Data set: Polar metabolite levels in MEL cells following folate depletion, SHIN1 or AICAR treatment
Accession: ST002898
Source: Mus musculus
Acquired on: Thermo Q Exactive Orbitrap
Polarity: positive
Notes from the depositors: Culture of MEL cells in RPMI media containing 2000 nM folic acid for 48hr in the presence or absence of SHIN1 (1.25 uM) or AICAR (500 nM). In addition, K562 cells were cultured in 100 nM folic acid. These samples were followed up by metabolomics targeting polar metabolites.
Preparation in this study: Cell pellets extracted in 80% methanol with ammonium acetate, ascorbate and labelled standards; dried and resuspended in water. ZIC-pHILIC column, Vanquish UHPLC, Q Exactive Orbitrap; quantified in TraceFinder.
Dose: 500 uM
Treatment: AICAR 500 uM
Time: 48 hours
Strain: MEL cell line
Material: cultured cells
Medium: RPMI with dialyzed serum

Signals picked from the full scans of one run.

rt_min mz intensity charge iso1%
2.55 448.328 4.0e5 - -
2.55 214.091 3.4e5 - -
2.55 149.071 3.4e5 - -
2.55 115.050 3.2e5 - -
2.55 276.196 3.0e5 1 8
2.57 198.053 5.5e5 - -
2.57 86.084 3.6e5 - -
2.57 172.097 3.4e5 - -
2.57 130.159 3.2e5 - -
2.59 229.999 1.6e6 - -
2.59 228.087 1.5e6 - -
2.59 282.118 1.2e6 1 4
2.59 198.076 1.2e6 - -
2.59 304.300 9.7e5 1 28
2.59 461.349 8.3e5 - -
2.59 100.039 8.2e5 - -
2.59 99.092 7.4e5 - -
2.59 231.997 7.3e5 - -
2.59 108.068 6.3e5 - -
2.59 232.119 5.7e5 - -
2.59 272.124 5.4e5 - -
2.59 138.092 5.0e5 - -
2.59 168.077 4.8e5 - -
2.59 208.082 4.8e5 - -
2.59 180.125 4.5e5 - -
2.59 200.092 4.3e5 - -
2.59 140.071 4.1e5 - -
2.59 233.114 3.7e5 - -
2.59 141.085 3.6e5 - -
2.59 273.146 3.1e5 - -
2.59 346.311 2.8e5 - -
2.59 277.141 2.8e5 - -
2.59 105.045 2.7e5 - -
2.59 275.088 2.6e5 - -
2.59 254.125 2.5e5 - -
2.59 251.125 2.4e5 - -
2.59 252.145 2.4e5 - -
2.62 215.103 2.0e6 - -
2.62 229.119 1.4e6 - -
2.62 216.050 1.2e6 - -
2.62 249.061 1.1e6 - -
2.62 197.092 1.0e6 - -
2.62 96.068 8.6e5 - -
2.62 315.015 8.4e5 - -
2.62 121.063 5.6e5 - -
2.62 182.045 5.2e5 - -
2.62 174.090 5.1e5 - -
2.62 230.139 4.8e5 - -
2.62 112.051 4.1e5 - -
2.62 317.013 3.9e5 - -
2.62 834.601 3.8e5 - -
2.62 168.066 3.6e5 - -
2.62 266.087 1.3e6 1 16
2.64 222.040 1.4e6 - -
2.64 234.061 1.4e6 - -
2.64 289.103 7.2e5 - -
2.64 147.078 3.0e5 - -
2.64 253.191 2.7e5 - -
2.64 257.063 2.5e5 - -
2.67 110.024 1.5e6 - -
2.67 396.114 1.3e6 - -
2.67 251.088 5.0e5 - -
2.67 247.109 4.3e5 - -
2.67 88.076 2.8e5 - -
2.67 279.119 2.7e5 - -
2.67 275.125 2.6e5 - -
2.67 300.119 2.5e5 - -
2.67 262.130 2.6e5 - -
2.69 155.118 2.2e6 - -
2.69 128.047 2.0e6 - -
2.69 162.076 1.7e6 - -
2.69 130.086 1.2e6 - -
2.69 129.055 1.1e6 - -
2.69 271.043 9.2e5 1 4
2.69 245.077 8.4e5 - -
2.69 253.093 7.3e5 - -
2.69 261.108 6.9e5 - -
2.69 259.130 6.3e5 - -
2.69 149.032 6.0e5 - -
2.69 401.069 4.4e5 1 9
2.69 186.076 3.5e5 - -
2.69 268.140 3.1e5 - -
2.69 138.086 3.0e5 - -
2.69 74.097 2.8e5 - -
2.69 315.071 2.6e5 - -
2.72 129.066 7.2e5 - -
2.72 194.140 6.5e5 - -
2.72 134.071 4.2e5 - -
2.72 260.113 3.7e5 - -
2.72 147.078 3.3e5 - -
2.72 338.108 2.7e5 - -
2.72 158.129 2.6e5 - -
2.74 99.068 4.2e5 - -
2.74 150.086 2.8e5 - -
2.76 82.053 1.5e6 - -
2.76 257.077 1.5e6 - -
2.76 97.064 1.4e6 - -
2.76 111.079 1.3e6 - -
2.76 99.079 9.7e5 - -
2.76 94.053 9.0e5 - -
